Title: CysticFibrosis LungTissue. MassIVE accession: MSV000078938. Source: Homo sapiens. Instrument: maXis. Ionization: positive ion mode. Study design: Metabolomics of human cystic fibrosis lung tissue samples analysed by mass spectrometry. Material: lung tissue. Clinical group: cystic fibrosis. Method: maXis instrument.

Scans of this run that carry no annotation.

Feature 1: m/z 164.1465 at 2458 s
164.1432   100%
162.1273   9%
149.1186   30%
147.0633   8%
135.1050   35%
134.0959   36%
133.9771   14%
130.0536   8%
126.9549   10%
125.9877   13%
124.9767   17%
115.9713   26%
106.9670   8%
97.9574   8%

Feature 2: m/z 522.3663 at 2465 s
507.5009   8%
505.8331   3%
498.9881   5%
436.4812   3%
419.8664   4%
386.7670   4%
324.1646   3%
296.8600   3%
186.0763   4%
185.0765   7%
184.0740   100%
183.8970   3%
175.0868   3%
125.0000   18%

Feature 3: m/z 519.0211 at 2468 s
507.4895   4%
498.9973   3%
498.4860   5%
489.4749   5%
424.0812   4%
385.7122   4%
185.0751   3%
184.0746   100%
124.9987   6%
91.9680   4%

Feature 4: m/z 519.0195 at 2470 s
509.9687   6%
507.5052   4%
504.3197   6%
498.4905   6%
489.5068   5%
479.5745   7%
185.0795   10%
184.0742   100%

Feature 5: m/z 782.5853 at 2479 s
780.5742   4%
753.0853   6%
631.0961   6%
600.4866   7%
578.4899   4%
258.1197   6%
185.0768   8%
184.0743   100%
146.9781   8%
125.0099   4%

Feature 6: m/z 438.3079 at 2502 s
420.2868   12%
386.3489   11%
374.6609   12%
373.8878   13%
337.2032   10%
309.2229   10%
285.3010   20%
284.2956   36%
267.2786   30%
266.2815   100%
263.0753   12%
182.8256   12%
162.9489   13%
155.0061   13%

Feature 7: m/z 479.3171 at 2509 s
477.3415   36%
458.2927   30%
457.7816   48%
454.5389   38%
421.2086   28%
405.1955   43%
207.0583   34%
184.0728   72%
167.9848   24%
166.0592   28%
162.9513   51%
125.0004   49%
104.1088   100%

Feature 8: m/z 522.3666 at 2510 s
520.3766   6%
505.3530   8%
477.2377   7%
476.2393   10%
452.2171   5%
451.2041   5%
415.1964   5%
390.7998   5%
258.1091   6%
185.0743   7%
184.0732   100%
179.9622   5%
124.9995   14%
104.1062   31%

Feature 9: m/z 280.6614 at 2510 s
273.2281   37%
255.1227   38%
240.0984   44%
239.1310   41%
238.7701   36%
233.9015   35%
221.1371   36%
184.0728   100%
180.9472   40%
162.9458   96%
154.9421   74%
136.9342   75%
112.9885   56%
104.1089   64%

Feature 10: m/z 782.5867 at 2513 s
782.5751   46%
780.5701   7%
779.9273   5%
716.7045   8%
616.2073   11%
527.3456   6%
255.2452   8%
186.0754   5%
185.0697   6%
184.0734   100%
146.9818   20%

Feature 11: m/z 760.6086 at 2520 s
758.5220   5%
758.4690   4%
757.4689   4%
185.0713   4%
184.0745   100%
147.1305   4%
125.0011   3%

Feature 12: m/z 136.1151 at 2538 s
136.1130   52%
134.0934   11%
133.9773   7%
122.0829   5%
121.0904   100%
120.0808   38%
107.0695   10%
106.0669   15%
97.9573   8%
68.0644   7%

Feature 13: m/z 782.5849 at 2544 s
779.4268   4%
747.1964   6%
639.5656   4%
636.7257   6%
614.6568   5%
601.5671   5%
599.5030   6%
265.2549   4%
185.0723   8%
184.0733   100%
146.9801   9%
124.9932   9%

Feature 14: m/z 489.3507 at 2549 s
450.8160   70%
436.7628   76%
428.8550   100%
376.8181   94%
365.1433   75%
321.2084   62%
163.0197   56%

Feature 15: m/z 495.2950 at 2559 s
492.7768   71%
446.7833   82%
417.4213   80%
414.8177   72%
396.8404   74%
352.2258   79%
343.1867   81%
330.8851   75%
328.1100   84%
251.0670   82%
238.0944   80%
227.2066   100%
177.1128   76%
165.0235   99%

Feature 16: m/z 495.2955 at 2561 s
492.7889   64%
492.3705   41%
492.2816   100%
477.9118   39%
475.7586   41%
441.9594   41%
433.2716   38%
423.3028   38%
411.2780   41%
410.7593   40%
396.1316   43%
298.1214   38%
188.0556   38%
123.9842   40%

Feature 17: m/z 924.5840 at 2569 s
923.0165   27%
922.0122   100%
789.9655   6%

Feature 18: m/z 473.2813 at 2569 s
463.2456   39%
459.3879   54%
452.7811   39%
399.7689   41%
395.1672   40%
387.7723   40%
331.2073   61%
310.9165   70%
225.0570   39%
223.0624   100%
163.0884   41%
149.0419   45%
146.1199   40%
125.0047   39%

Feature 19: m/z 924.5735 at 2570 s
923.0135   30%
922.1456   5%
922.0154   100%
789.9615   4%
677.9667   4%

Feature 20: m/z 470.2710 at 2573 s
468.3176   100%
451.7570   40%
348.6645   62%
299.2764   66%
227.2033   66%
181.0289   60%

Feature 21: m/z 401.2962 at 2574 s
369.1968   37%
359.7577   27%
343.2072   26%
339.2193   100%
331.2086   46%
322.2183   46%
321.2004   41%
295.1876   61%
290.9024   38%
182.1491   27%
169.2048   26%
163.0176   34%
136.9256   34%
125.0000   30%

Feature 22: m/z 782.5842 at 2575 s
782.5898   19%
723.4785   4%
600.5019   4%
185.0778   8%
184.0733   100%
146.9782   9%

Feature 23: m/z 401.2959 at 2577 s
378.7645   43%
357.2306   62%
339.2212   100%
331.2131   40%
322.2200   62%
321.2057   76%
313.1973   66%
295.1925   71%
293.1861   50%
280.8544   45%
273.8603   44%
181.0223   53%
163.0115   47%
124.9996   89%

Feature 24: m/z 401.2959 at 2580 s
398.7791   28%
368.8032   45%
359.9007   27%
350.2718   32%
341.2679   30%
340.2354   34%
339.2150   66%
337.1962   32%
321.2056   100%
313.2043   71%
310.3511   27%
295.2021   49%
225.2537   29%
136.9310   31%

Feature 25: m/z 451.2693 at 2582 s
448.7471   100%
448.2448   56%
431.2248   33%
420.1217   33%
385.1292   33%
227.1989   40%
204.0808   33%
184.0703   21%
182.0650   40%
133.0859   25%
125.0007   26%

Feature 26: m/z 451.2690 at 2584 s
449.2442   68%
448.2433   100%
390.8198   72%
387.3336   76%
336.8709   61%
335.1569   51%
327.1599   68%
292.9086   44%
227.2004   51%
204.0727   70%
182.0681   70%

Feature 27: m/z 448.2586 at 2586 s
446.3268   69%
435.3344   44%
429.9215   53%
427.3230   45%
426.3103   100%
408.2713   48%
399.8354   52%
385.8452   35%
368.9136   44%
339.2277   41%
271.0798   46%
264.2584   33%
238.0884   40%
168.0583   45%

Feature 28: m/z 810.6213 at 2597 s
808.4616   11%
807.5970   5%
806.5475   9%
227.2323   6%
185.0735   31%
184.0743   100%
146.9855   17%
101.8943   9%

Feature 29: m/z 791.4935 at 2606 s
789.6350   13%
789.5937   15%
788.6249   20%
760.9373   11%
663.3060   14%
479.3255   17%
478.2467   14%
460.7837   14%
185.0727   20%
184.0740   100%
104.1014   22%

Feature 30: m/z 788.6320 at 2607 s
184.0716   100%
164.0188   28%

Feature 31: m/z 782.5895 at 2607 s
779.4240   5%
723.4891   5%
638.3534   4%
601.5076   3%
577.5249   6%
450.8051   4%
185.0786   14%
184.1232   3%
184.0730   100%
166.0668   3%
150.0192   3%
146.9817   4%
125.0015   7%
95.0863   3%

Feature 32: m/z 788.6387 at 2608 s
786.5414   18%
732.8780   22%
693.9742   21%
669.7111   22%
185.0798   16%
184.0730   100%
146.9758   17%

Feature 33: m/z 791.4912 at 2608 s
789.6283   17%
788.6292   10%
775.0040   13%
760.4438   16%
658.3073   15%
478.3476   9%
343.1927   8%
186.0743   13%
184.0743   100%

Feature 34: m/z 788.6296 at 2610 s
788.6274   30%
786.5740   13%
184.0738   100%

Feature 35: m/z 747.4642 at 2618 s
745.6085   32%
744.5884   21%
716.9419   16%
605.5210   10%
604.5254   20%
387.2940   17%
310.3089   16%
255.2385   16%
185.0731   19%
184.0725   100%
146.9791   12%

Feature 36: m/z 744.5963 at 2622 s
744.5901   100%
604.5186   38%
603.5372   39%
185.0835   24%
184.0756   98%

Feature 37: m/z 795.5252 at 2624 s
792.5521   27%
184.0737   100%

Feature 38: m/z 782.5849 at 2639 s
577.5132   4%
185.0746   9%
184.0742   100%
146.9808   7%

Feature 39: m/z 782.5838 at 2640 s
720.7057   6%
599.5000   6%
577.5252   4%
526.3090   3%
224.1539   4%
186.0786   7%
185.0826   12%
184.0727   100%
146.9800   11%

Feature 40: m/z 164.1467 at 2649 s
164.1431   100%
150.1176   9%
149.1197   45%
148.1116   14%
147.0816   6%
135.1034   52%
134.0949   28%
125.9824   5%
120.0840   25%
115.9639   8%
106.9632   8%

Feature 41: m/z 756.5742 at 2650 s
754.5372   14%
697.4772   7%
695.4591   5%
551.4925   6%
275.1105   9%
184.0755   100%
146.9866   8%
124.9954   8%

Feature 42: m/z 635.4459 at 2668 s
633.1483   68%
565.2700   100%
426.3311   100%
347.2104   100%

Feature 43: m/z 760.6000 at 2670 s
760.5905   26%
758.5447   3%
575.5209   3%
186.0801   4%
185.0723   7%
184.0733   100%
124.9992   5%

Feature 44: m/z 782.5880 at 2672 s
780.5565   4%
779.5978   4%
756.5718   4%
723.4968   8%
704.7072   4%
600.5396   5%
599.5123   7%
577.5324   7%
577.4904   5%
575.5248   5%
441.2314   10%
185.0771   4%
184.0731   100%
146.9803   18%

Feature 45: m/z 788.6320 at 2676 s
785.5936   10%
784.5822   10%
784.5338   6%
186.0733   8%
185.0781   21%
184.0748   100%
162.9536   8%
146.9749   11%
52.0735   9%

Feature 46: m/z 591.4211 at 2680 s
589.4040   50%
567.6727   69%
552.3359   68%
436.2722   68%
426.3172   58%
424.7637   67%
401.1841   69%
343.2009   100%

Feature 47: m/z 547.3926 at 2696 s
545.4091   67%
439.9485   87%
395.7717   94%
374.3816   88%
295.1877   63%
295.1426   100%
193.0729   64%

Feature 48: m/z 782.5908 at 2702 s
723.4805   5%
600.5052   8%
599.4916   9%
578.5308   6%
577.5367   12%
577.5037   12%
186.0809   5%
185.0761   10%
184.0744   100%
166.0568   8%
146.9811   26%
135.8667   7%
89.9504   8%

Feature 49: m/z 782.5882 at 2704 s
781.0331   8%
780.4478   7%
779.5362   5%
724.4821   8%
723.4932   7%
600.5010   9%
599.4818   16%
577.5241   6%
576.5022   7%
467.3747   8%
185.0768   15%
184.0743   100%
146.9835   40%
74.0629   7%

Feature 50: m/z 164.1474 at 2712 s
162.1355   9%
150.1221   29%
149.1207   68%
148.1149   9%
136.1090   19%
135.1052   61%
134.8300   12%
134.0972   100%
122.0904   9%
121.0883   14%
120.0790   20%

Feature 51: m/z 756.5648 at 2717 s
754.5215   14%
734.5776   4%
701.6617   5%
612.5657   4%
573.4586   3%
571.4564   4%
551.5244   5%
549.4953   6%
185.0781   6%
184.0729   100%
163.0067   5%
146.9789   3%
69.0966   5%

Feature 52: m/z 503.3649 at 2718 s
501.3019   100%
500.8651   14%
462.2563   24%
461.2551   16%
444.3038   19%
444.2552   15%
443.2850   26%
417.1565   18%
341.3057   23%
322.8705   17%
320.1427   31%
319.1374   38%
302.8712   15%
120.9632   22%

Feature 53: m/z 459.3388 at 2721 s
457.2769   100%
438.3464   29%
388.1860   31%
339.2284   30%
275.1045   70%

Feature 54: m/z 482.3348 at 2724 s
465.3181   9%
464.3124   19%
421.2775   9%
359.7686   6%
342.3077   20%
341.3031   100%
311.3069   7%
310.3087   18%
303.2993   6%
216.0594   20%
157.1040   6%
142.0278   9%
135.1145   8%
98.9838   7%

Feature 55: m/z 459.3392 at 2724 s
457.2679   100%
382.1818   33%
292.8856   38%

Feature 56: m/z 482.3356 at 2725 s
465.3150   11%
464.3154   19%
422.2968   6%
422.2644   5%
421.2656   14%
343.3089   6%
342.3101   45%
341.3069   100%
311.3185   8%
310.3050   16%
205.0792   6%
173.0244   7%
155.0088   6%
98.9837   8%

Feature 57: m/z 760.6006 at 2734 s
185.0794   5%
184.0744   100%

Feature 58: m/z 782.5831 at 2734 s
780.0596   6%
723.5173   7%
625.2318   7%
600.5124   8%
587.8197   8%
579.5224   7%
578.5228   8%
577.5370   8%
467.2633   7%
186.1006   7%
185.0690   13%
184.0727   100%
166.0577   7%
146.9790   23%

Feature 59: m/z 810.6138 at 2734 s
810.6020   32%
808.5751   6%
806.5646   8%
785.3846   5%
627.5588   3%
539.7708   5%
223.0662   5%
185.0719   6%
184.0734   100%
150.1315   4%
146.9820   4%
124.9980   7%

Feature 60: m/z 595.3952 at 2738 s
528.8090   83%
509.2822   63%
359.9046   100%
265.0584   95%
